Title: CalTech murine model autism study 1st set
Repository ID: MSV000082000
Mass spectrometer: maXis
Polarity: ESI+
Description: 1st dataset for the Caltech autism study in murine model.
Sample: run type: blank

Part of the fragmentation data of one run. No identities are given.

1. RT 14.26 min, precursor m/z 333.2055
{"masses": [333.206, 331.345, 331.178, 314.087, 289.143, 249.214, 241.251, 240.269, 220.134, 211.052, 176.020, 172.085, 160.084, 153.867, 143.029, 119.089, 101.073, 91.052], "heights": [100, 7, 11, 6, 7, 6, 7, 34, 7, 6, 6, 10, 6, 9, 11, 7, 6, 14]}

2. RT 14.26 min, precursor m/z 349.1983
{"masses": [349.198, 347.289, 347.225, 347.180, 347.151, 332.927, 309.956, 304.260, 301.968, 269.041, 268.067, 251.133, 240.124, 225.113, 221.076, 183.077, 166.106], "heights": [100, 7, 5, 15, 13, 6, 5, 6, 9, 5, 6, 7, 6, 5, 7, 7, 10]}

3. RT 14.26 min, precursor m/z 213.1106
{"masses": [213.110, 197.106, 170.044, 162.065, 147.105, 145.042, 130.084, 129.047, 111.037], "heights": [100, 8, 14, 15, 12, 10, 12, 24, 12]}

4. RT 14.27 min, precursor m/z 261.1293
{"masses": [261.130, 259.127, 246.160, 244.170, 243.871, 233.129, 224.016, 206.116, 203.098, 180.945, 173.135, 172.990, 147.073, 126.066], "heights": [100, 8, 11, 6, 12, 9, 12, 8, 9, 10, 11, 14, 10, 6]}

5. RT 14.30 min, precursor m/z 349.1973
{"masses": [349.200, 347.191, 347.156, 332.196, 331.184, 312.125, 308.942, 308.211, 281.165, 275.120, 233.072, 221.084, 207.102, 138.979, 90.978], "heights": [100, 25, 7, 8, 10, 6, 5, 4, 6, 5, 4, 7, 4, 4, 6]}

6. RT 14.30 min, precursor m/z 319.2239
{"masses": [319.222, 317.210, 317.121, 304.171, 301.176, 271.113, 262.939, 237.141, 236.106, 230.080, 226.942, 221.093, 195.168, 184.890, 184.010, 152.950, 135.929, 119.087], "heights": [100, 6, 7, 4, 4, 4, 8, 4, 6, 5, 4, 6, 7, 6, 5, 6, 6, 9]}

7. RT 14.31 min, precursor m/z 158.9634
{"masses": [158.961, 90.976], "heights": [16, 100]}

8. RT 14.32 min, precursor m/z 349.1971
{"masses": [349.198, 347.332, 347.186, 347.139, 330.130, 310.208, 306.256, 302.969, 291.143, 289.173, 263.158], "heights": [100, 5, 30, 6, 6, 6, 5, 5, 5, 4, 4]}

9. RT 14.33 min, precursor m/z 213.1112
{"masses": [213.111, 195.129, 185.078, 179.098, 170.190, 170.127, 159.097, 155.082, 147.068, 130.084, 111.036], "heights": [100, 15, 9, 12, 24, 11, 9, 9, 10, 33, 11]}

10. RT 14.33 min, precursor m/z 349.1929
{"masses": [349.197, 347.252, 347.182, 347.138, 346.849, 333.198, 321.819, 307.215, 291.170, 281.119, 273.110, 251.141, 241.966, 239.110, 231.096, 221.076, 208.099, 181.075], "heights": [100, 7, 33, 3, 2, 3, 4, 4, 10, 4, 5, 3, 4, 4, 4, 4, 5, 3]}

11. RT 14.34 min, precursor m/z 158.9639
{"masses": [158.965, 142.083, 138.944, 92.982, 91.976, 90.976, 90.944, 78.959], "heights": [7, 5, 10, 6, 8, 100, 12, 10]}

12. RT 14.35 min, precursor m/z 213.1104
{"masses": [213.111, 165.084, 155.078, 131.024, 130.087, 126.066, 102.127], "heights": [100, 6, 8, 8, 24, 11, 6]}

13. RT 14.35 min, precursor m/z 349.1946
{"masses": [349.198, 347.251, 347.230, 347.180, 347.127, 347.033, 331.198, 316.075, 308.220, 307.222, 302.957, 290.036, 287.154, 283.159, 223.119, 213.107, 212.045, 95.085], "heights": [100, 11, 7, 25, 9, 5, 7, 4, 7, 7, 4, 5, 5, 6, 4, 4, 4, 7]}

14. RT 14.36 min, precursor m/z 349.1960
{"masses": [349.193, 347.286, 347.258, 347.181, 347.103, 308.202, 306.276, 283.157, 246.073, 235.086, 225.111, 193.074, 186.103, 123.117, 80.951], "heights": [100, 7, 5, 89, 11, 6, 5, 13, 6, 6, 6, 11, 8, 10, 7]}

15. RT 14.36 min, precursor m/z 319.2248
{"masses": [319.224, 317.164, 299.196, 276.150, 264.246, 220.165, 219.141, 192.082, 183.014, 162.997, 124.092, 102.091, 79.059], "heights": [100, 10, 5, 6, 6, 3, 5, 6, 6, 3, 5, 8, 7]}

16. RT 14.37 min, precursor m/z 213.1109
{"masses": [213.109, 196.995, 195.134, 194.060, 172.063, 170.170, 170.152, 147.003, 130.084], "heights": [100, 4, 36, 9, 7, 10, 10, 9, 19]}

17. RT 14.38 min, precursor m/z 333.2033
{"masses": [333.204, 331.226, 331.208, 331.150, 314.087, 291.930, 275.168, 244.131, 241.264, 240.271, 212.240, 191.110, 176.991, 171.016, 91.052], "heights": [100, 5, 5, 9, 4, 3, 4, 6, 4, 11, 5, 6, 4, 2, 6]}

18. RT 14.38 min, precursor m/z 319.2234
{"masses": [319.224, 317.288, 317.117, 303.229, 290.024, 263.199, 251.087, 247.172, 238.108, 234.126, 188.074, 173.098, 165.102, 162.967, 147.057, 139.038, 135.117, 135.073], "heights": [100, 12, 23, 12, 16, 9, 7, 9, 8, 10, 10, 12, 12, 8, 10, 8, 11, 11]}

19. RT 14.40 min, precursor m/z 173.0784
{"masses": [173.079, 148.975, 130.062], "heights": [100, 3, 9]}

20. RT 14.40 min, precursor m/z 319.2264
{"masses": [319.225, 317.214, 317.179, 317.114, 316.723, 308.029, 279.042, 278.205, 272.870, 205.134, 203.106, 154.981, 147.092, 132.988, 100.953, 82.940], "heights": [100, 4, 12, 12, 4, 3, 7, 4, 3, 4, 8, 4, 5, 8, 4, 4]}

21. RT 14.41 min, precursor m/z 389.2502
{"masses": [389.250, 387.289, 387.259, 387.185, 386.777, 367.250, 297.086, 296.982, 289.148, 270.922, 265.152, 217.017, 209.102, 189.017, 173.009, 125.130, 119.087, 116.966], "heights": [100, 12, 9, 9, 7, 9, 6, 5, 8, 5, 5, 4, 6, 5, 7, 6, 5, 4]}

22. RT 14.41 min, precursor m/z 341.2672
{"masses": [341.268, 339.258, 339.225, 332.928, 324.169, 322.317, 301.087, 289.187, 274.083, 271.126, 266.196, 252.878, 229.187, 167.140, 155.145, 95.014], "heights": [100, 3, 8, 6, 5, 5, 8, 5, 7, 6, 7, 8, 5, 8, 7, 10]}

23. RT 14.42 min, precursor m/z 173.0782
{"masses": [173.078, 132.139, 130.058, 128.050, 127.954], "heights": [100, 3, 12, 4, 5]}

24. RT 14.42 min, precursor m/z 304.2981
{"masses": [304.296, 302.307, 302.249, 265.140, 262.977, 226.033, 212.235, 188.020, 171.993, 168.041, 155.182, 133.074, 91.058], "heights": [100, 3, 2, 2, 4, 3, 13, 4, 4, 4, 5, 5, 11]}

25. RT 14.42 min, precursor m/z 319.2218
{"masses": [319.224, 317.176, 317.115, 302.213, 286.139, 278.033, 276.108, 273.116, 255.860, 250.107, 249.101, 223.123, 212.095, 164.945, 162.992, 109.969, 91.053], "heights": [100, 7, 4, 4, 3, 5, 6, 6, 3, 3, 4, 3, 7, 6, 6, 6, 6]}

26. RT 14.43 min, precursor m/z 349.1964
{"masses": [349.195, 347.287, 347.243, 347.184, 331.192, 305.033, 293.178, 288.240, 282.164, 254.048, 240.871, 165.094, 143.083, 115.039], "heights": [100, 4, 10, 42, 5, 8, 8, 5, 9, 8, 7, 6, 9, 4]}

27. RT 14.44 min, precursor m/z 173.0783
{"masses": [173.079, 163.982, 139.098, 130.062, 94.066, 75.054], "heights": [100, 6, 5, 4, 5, 6]}

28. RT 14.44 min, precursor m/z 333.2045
{"masses": [333.203, 331.250, 331.209, 331.144, 331.119, 317.205, 314.219, 314.081, 272.077, 267.874, 241.255, 240.268, 233.177, 194.039, 179.067, 162.999, 158.961, 92.059], "heights": [100, 8, 12, 3, 4, 4, 3, 10, 4, 4, 4, 13, 3, 3, 3, 3, 4, 3]}

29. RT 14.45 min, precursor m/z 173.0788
{"masses": [173.080, 160.099, 157.072, 145.082, 132.082, 130.059, 127.950], "heights": [100, 6, 6, 5, 6, 12, 5]}

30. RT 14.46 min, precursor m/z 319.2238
{"masses": [319.222, 317.209, 317.125, 277.135, 277.109, 274.137, 263.118, 259.121, 254.284, 236.997, 234.138, 221.921, 213.115, 191.166, 191.063, 173.098, 157.097, 80.955], "heights": [100, 15, 5, 5, 5, 5, 6, 10, 5, 5, 6, 3, 5, 8, 4, 8, 6, 10]}

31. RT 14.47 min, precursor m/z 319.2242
{"masses": [319.223, 317.213, 317.169, 308.964, 295.089, 286.146, 277.909, 273.872, 244.082, 227.229, 220.105, 136.107], "heights": [100, 7, 17, 12, 13, 7, 9, 6, 6, 9, 12, 19]}

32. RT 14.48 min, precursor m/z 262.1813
{"masses": [262.182, 237.961, 220.121, 215.162, 206.118, 203.118, 202.094, 198.959, 194.942, 173.104, 164.102, 152.951, 131.051, 126.029, 125.032], "heights": [100, 13, 8, 20, 14, 14, 8, 14, 6, 15, 15, 13, 13, 13, 11]}

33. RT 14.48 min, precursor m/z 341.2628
{"masses": [341.263, 339.246, 339.203, 339.170, 325.270, 324.252, 262.075, 247.241, 227.021, 223.214, 212.193, 177.155, 171.097, 117.998], "heights": [100, 7, 6, 4, 9, 7, 8, 4, 7, 8, 10, 5, 7, 10]}

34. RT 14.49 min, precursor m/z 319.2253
{"masses": [319.225, 317.154, 279.144, 275.112, 269.897, 252.877, 249.911, 161.986, 115.156, 80.938], "heights": [100, 7, 7, 4, 9, 5, 4, 6, 4, 7]}

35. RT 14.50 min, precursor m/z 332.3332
{"masses": [330.359, 330.330, 330.240, 330.188, 317.202, 315.091, 309.981, 289.140, 284.900, 276.168, 263.159, 254.058, 241.268, 240.271, 203.153, 193.080, 108.044, 91.057], "heights": [41, 57, 38, 38, 33, 34, 31, 29, 26, 38, 31, 31, 21, 100, 39, 49, 31, 84]}

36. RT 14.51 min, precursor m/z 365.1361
{"masses": [365.136, 363.171, 363.020, 362.910, 358.735, 347.188, 322.972, 304.258, 279.129, 273.254, 263.125, 254.065, 243.103, 226.950, 177.001, 143.053, 103.908, 90.977], "heights": [100, 5, 2, 2, 3, 2, 3, 2, 2, 2, 1, 2, 3, 7, 1, 2, 2, 12]}

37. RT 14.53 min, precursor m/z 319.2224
{"masses": [319.222, 317.355, 317.203, 302.217, 277.156, 253.866, 252.962, 252.866, 199.150, 181.955, 180.075, 166.941, 155.016, 129.906, 101.072], "heights": [100, 6, 5, 7, 9, 5, 6, 5, 6, 9, 6, 6, 7, 6, 8]}

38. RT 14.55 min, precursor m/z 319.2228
{"masses": [319.226, 317.205, 317.168, 299.134, 277.179, 273.079, 252.154, 250.913, 239.136, 237.119, 197.113, 170.966, 107.969], "heights": [100, 3, 4, 4, 5, 3, 7, 5, 10, 3, 5, 8, 5]}

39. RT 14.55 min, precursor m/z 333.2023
{"masses": [333.204, 331.338, 331.208, 331.171, 314.086, 293.134, 276.148, 272.099, 241.266, 240.262, 240.032, 238.039, 226.186, 226.062, 209.116, 164.033, 91.097, 91.055], "heights": [100, 5, 15, 4, 14, 4, 5, 5, 6, 6, 6, 5, 4, 6, 4, 6, 4, 11]}

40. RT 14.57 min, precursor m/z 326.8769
{"masses": [325.199, 282.274, 281.896, 280.254, 267.916, 267.174, 267.057, 256.887, 255.123, 251.197, 244.154, 236.178, 208.909, 190.961, 158.964, 151.076, 95.016, 90.975], "heights": [14, 19, 17, 20, 13, 17, 18, 13, 14, 13, 13, 23, 13, 18, 33, 23, 34, 100]}

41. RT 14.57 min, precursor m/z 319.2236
{"masses": [319.225, 317.283, 317.180, 317.143, 317.109, 286.137, 252.881, 249.917, 241.261, 222.082, 213.109, 210.036, 184.894, 159.075, 151.934, 131.998, 120.964, 80.952], "heights": [100, 3, 5, 9, 4, 5, 9, 5, 8, 5, 7, 8, 8, 6, 4, 4, 5, 6]}

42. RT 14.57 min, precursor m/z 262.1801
{"masses": [249.259, 243.151, 237.131, 220.122, 215.147, 204.087, 188.094, 180.873, 179.109, 164.092, 137.988, 137.096, 105.139], "heights": [55, 100, 61, 68, 39, 70, 73, 66, 50, 30, 52, 80, 68]}

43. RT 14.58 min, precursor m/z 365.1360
{"masses": [365.137, 363.289, 363.181, 329.141, 322.114, 298.968, 296.865, 230.986, 228.956, 226.955, 222.079, 209.079, 184.893, 168.041, 162.996, 160.964, 158.962, 141.004], "heights": [100, 2, 6, 1, 2, 2, 2, 2, 2, 11, 2, 2, 1, 1, 1, 2, 6, 2]}

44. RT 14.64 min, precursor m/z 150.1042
{"masses": [150.102, 136.099, 133.081, 123.095, 121.089, 118.003, 108.906, 82.944, 80.950], "heights": [100, 7, 6, 6, 10, 9, 5, 11, 11]}

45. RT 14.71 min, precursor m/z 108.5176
{"masses": [106.015, 98.950, 98.013, 97.012], "heights": [9, 7, 100, 17]}

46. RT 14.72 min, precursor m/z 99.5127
{"masses": [98.007, 97.010, 96.969, 92.949, 89.003, 88.004, 87.005, 79.997, 79.001, 74.938], "heights": [26, 100, 2, 4, 9, 47, 3, 6, 5, 3]}

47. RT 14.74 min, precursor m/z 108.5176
{"masses": [107.015, 106.016, 103.952, 98.013, 97.012, 96.009, 95.992, 94.014, 88.004, 87.007, 85.005, 80.938, 79.000, 78.013, 74.940], "heights": [12, 33, 5, 100, 20, 27, 9, 6, 8, 16, 8, 4, 9, 20, 6]}

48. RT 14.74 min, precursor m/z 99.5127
{"masses": [98.008, 97.010, 96.011, 94.942, 92.948, 89.003, 88.005, 87.003, 74.937], "heights": [19, 100, 2, 3, 3, 7, 42, 3, 2]}

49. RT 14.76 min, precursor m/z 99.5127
{"masses": [98.009, 97.010, 96.006, 92.947, 89.004, 88.991, 88.030, 88.004, 87.000, 79.002], "heights": [7, 100, 5, 6, 5, 2, 2, 16, 2, 4]}

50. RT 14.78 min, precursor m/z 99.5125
{"masses": [98.007, 97.010, 96.010, 89.003, 88.022, 88.004, 87.004, 86.965, 79.001, 74.937], "heights": [25, 100, 13, 5, 4, 30, 7, 2, 4, 4]}

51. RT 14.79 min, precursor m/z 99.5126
{"masses": [98.007, 97.010, 96.009, 92.949, 89.003, 88.005, 87.005], "heights": [24, 100, 5, 2, 4, 29, 7]}

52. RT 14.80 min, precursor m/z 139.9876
{"masses": [139.988, 134.982, 128.964, 126.970, 125.010, 120.965, 118.966, 117.976, 117.945, 116.972, 115.965, 102.943, 79.021, 78.015], "heights": [47, 5, 2, 10, 5, 2, 14, 12, 2, 100, 3, 2, 2, 3]}

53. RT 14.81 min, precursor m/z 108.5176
{"masses": [107.017, 106.014, 105.999, 105.000, 98.014, 97.011, 96.009, 95.011, 90.947, 88.005, 87.005, 86.007, 82.997, 79.020, 78.014, 77.002], "heights": [27, 8, 5, 9, 100, 7, 35, 17, 4, 3, 37, 14, 3, 4, 42, 4]}

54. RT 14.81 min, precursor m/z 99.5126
{"masses": [98.007, 97.010, 96.010, 92.949, 89.002, 88.005, 87.004, 79.001, 74.937], "heights": [22, 100, 16, 2, 7, 28, 12, 3, 3]}

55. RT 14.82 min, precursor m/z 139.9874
{"masses": [139.987, 131.973, 130.979, 129.981, 128.963, 127.970, 126.968, 125.973, 125.010, 118.968, 118.006, 117.978, 117.003, 116.972, 116.005, 115.964, 96.970, 79.022], "heights": [52, 6, 3, 3, 3, 3, 10, 4, 17, 14, 3, 9, 3, 100, 13, 8, 3, 3]}

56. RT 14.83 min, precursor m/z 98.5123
{"masses": [97.010, 96.010, 95.011, 92.949, 90.946, 88.004, 87.005, 86.005, 83.996, 79.022, 79.001, 77.999, 74.938], "heights": [100, 72, 11, 5, 2, 36, 70, 10, 2, 2, 2, 4, 3]}

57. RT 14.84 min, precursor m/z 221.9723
{"masses": [216.967, 200.953, 198.993, 198.956, 180.982, 180.948, 172.977, 170.961, 164.961, 162.973, 159.970, 156.963, 155.974, 154.966, 152.951, 141.959, 113.963, 97.969], "heights": [35, 27, 30, 100, 28, 27, 14, 14, 14, 23, 70, 23, 15, 77, 73, 32, 14, 14]}

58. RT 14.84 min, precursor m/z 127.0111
{"masses": [125.011, 124.990, 123.991, 120.981, 118.965, 117.979, 117.959, 117.006, 116.972, 116.007, 115.964, 108.001, 106.997, 105.000, 102.971, 90.948, 85.944, 84.960], "heights": [12, 5, 27, 8, 7, 9, 18, 53, 100, 17, 3, 2, 4, 7, 15, 2, 3, 61]}

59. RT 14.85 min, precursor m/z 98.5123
{"masses": [97.010, 96.010, 95.010, 90.949, 88.003, 87.087, 87.060, 87.004, 86.005, 79.000, 77.999], "heights": [45, 100, 26, 5, 11, 3, 2, 99, 8, 2, 7]}

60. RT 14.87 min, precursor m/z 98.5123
{"masses": [97.010, 96.010, 95.010, 90.948, 87.005, 86.005, 78.000, 76.999], "heights": [17, 92, 19, 5, 100, 10, 4, 4]}

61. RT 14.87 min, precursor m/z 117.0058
{"masses": [117.006, 115.003, 114.020, 113.963, 112.957, 107.001, 106.000, 104.997, 102.040, 98.973, 97.990, 96.010, 79.021, 78.015, 74.938], "heights": [100, 8, 7, 7, 6, 14, 6, 7, 4, 4, 4, 4, 4, 7, 10]}

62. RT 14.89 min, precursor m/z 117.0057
{"masses": [117.006, 115.004, 114.023, 113.964, 112.953, 107.997, 106.995, 106.017, 106.003, 100.941, 95.010, 94.945, 87.002, 85.948, 80.027, 79.020], "heights": [100, 3, 2, 4, 3, 5, 3, 3, 3, 2, 2, 2, 3, 3, 2, 4]}

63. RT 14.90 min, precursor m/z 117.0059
{"masses": [117.006, 115.025, 115.005, 113.964, 112.955, 108.959, 108.001, 106.998, 106.021, 105.999, 105.933, 105.022, 105.001, 79.022, 74.938], "heights": [100, 1, 3, 2, 1, 1, 3, 1, 2, 5, 1, 1, 2, 3, 1]}

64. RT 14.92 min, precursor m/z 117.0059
{"masses": [117.006, 115.004, 113.964, 112.959, 108.958, 108.003, 106.022, 105.998, 105.019, 105.000, 98.973, 94.014, 90.947, 79.020, 78.013, 76.930], "heights": [100, 4, 2, 1, 1, 5, 1, 5, 1, 2, 1, 1, 1, 5, 2, 1]}

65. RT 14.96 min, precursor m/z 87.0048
{"masses": [87.005, 84.962, 84.084, 78.000, 74.937], "heights": [100, 11, 1, 3, 1]}

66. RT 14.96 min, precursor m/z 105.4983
{"masses": [100.945, 97.988, 91.956, 90.948, 89.940, 87.907, 87.004, 79.022, 78.013], "heights": [23, 20, 19, 100, 35, 36, 23, 86, 26]}

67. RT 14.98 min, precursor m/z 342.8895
{"masses": [342.889, 317.886, 298.903, 297.901, 296.899, 282.881, 278.887, 264.874, 260.878, 240.909, 226.898, 222.896, 198.897, 196.957, 162.876, 152.968, 150.975, 134.955], "heights": [15, 13, 19, 14, 100, 73, 30, 18, 13, 18, 24, 19, 13, 67, 19, 14, 17, 23]}

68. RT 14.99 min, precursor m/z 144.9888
{"masses": [144.988, 134.919, 132.997, 125.010, 124.991, 123.992, 122.994, 121.967, 117.979, 116.909, 116.006, 114.986, 79.021], "heights": [42, 14, 4, 4, 7, 100, 9, 6, 3, 4, 4, 8, 7]}

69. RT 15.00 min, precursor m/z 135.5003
{"masses": [132.995, 125.961, 125.009, 124.016, 123.992, 120.942, 119.933, 117.956, 116.910, 116.005, 114.987, 108.957, 99.949, 90.948, 88.914, 87.907, 80.020, 79.022], "heights": [8, 6, 37, 10, 100, 9, 7, 11, 11, 48, 10, 5, 13, 20, 4, 5, 5, 37]}

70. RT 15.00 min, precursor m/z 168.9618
{"masses": [168.962, 153.937, 150.950, 143.995, 143.973, 141.940, 140.952, 134.919, 131.973, 126.973, 125.988, 120.960, 120.939, 103.954, 102.969, 90.948, 88.954, 84.960], "heights": [100, 20, 68, 11, 14, 11, 22, 16, 13, 16, 12, 12, 22, 11, 13, 33, 22, 67]}

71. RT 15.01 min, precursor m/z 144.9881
{"masses": [134.921, 132.997, 125.011, 124.990, 123.992, 122.993, 121.966, 116.975, 116.910, 116.007, 114.987, 79.022], "heights": [10, 7, 5, 7, 100, 6, 3, 2, 2, 7, 10, 9]}

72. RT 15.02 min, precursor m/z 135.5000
{"masses": [133.983, 133.915, 132.997, 125.990, 125.011, 124.991, 123.992, 122.993, 120.939, 116.907, 116.006, 114.986, 108.958, 106.998, 99.949, 95.009, 90.948, 79.022], "heights": [3, 4, 6, 3, 36, 11, 100, 7, 6, 7, 54, 7, 8, 4, 7, 3, 16, 15]}

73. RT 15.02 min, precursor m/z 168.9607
{"masses": [168.962, 155.993, 152.967, 152.933, 150.952, 144.982, 138.951, 134.926, 131.978, 126.971, 125.985, 124.992, 120.944, 116.006, 90.949, 88.952, 84.960, 79.020], "heights": [100, 10, 8, 14, 61, 10, 11, 11, 9, 11, 8, 9, 8, 16, 29, 15, 59, 16]}

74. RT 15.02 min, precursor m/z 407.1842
{"masses": [407.184, 359.139, 344.886, 343.138, 342.887, 341.119, 318.782, 310.822, 295.153, 228.083, 226.888, 217.059, 216.078, 196.957, 171.055, 163.105, 161.092, 134.954], "heights": [100, 18, 26, 19, 25, 17, 11, 9, 10, 11, 14, 17, 15, 16, 12, 13, 77, 10]}

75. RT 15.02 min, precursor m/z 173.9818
{"masses": [173.985, 159.975, 156.981, 155.972, 152.972, 150.968, 150.013, 146.996, 146.005, 134.959, 132.961, 131.972, 125.010, 116.971, 116.006, 111.989, 90.947, 84.960], "heights": [22, 7, 7, 18, 7, 26, 7, 7, 78, 11, 21, 14, 75, 8, 100, 7, 20, 9]}

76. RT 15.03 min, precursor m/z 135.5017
{"masses": [133.998, 125.011, 124.990, 124.938, 123.992, 122.995, 120.943, 119.933, 118.923, 116.007, 114.987, 108.959, 106.999, 91.056, 90.949, 89.942, 87.907, 79.022], "heights": [9, 61, 15, 5, 100, 9, 6, 7, 5, 61, 9, 9, 6, 10, 34, 5, 9, 38]}

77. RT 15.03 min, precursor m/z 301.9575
{"masses": [296.891, 280.889, 279.893, 268.905, 267.795, 254.888, 241.956, 223.942, 200.911, 198.994, 198.955, 195.006, 180.987, 179.956, 172.864, 168.960, 162.876, 156.960], "heights": [19, 14, 16, 13, 13, 13, 92, 100, 12, 16, 16, 14, 39, 16, 12, 14, 13, 12]}
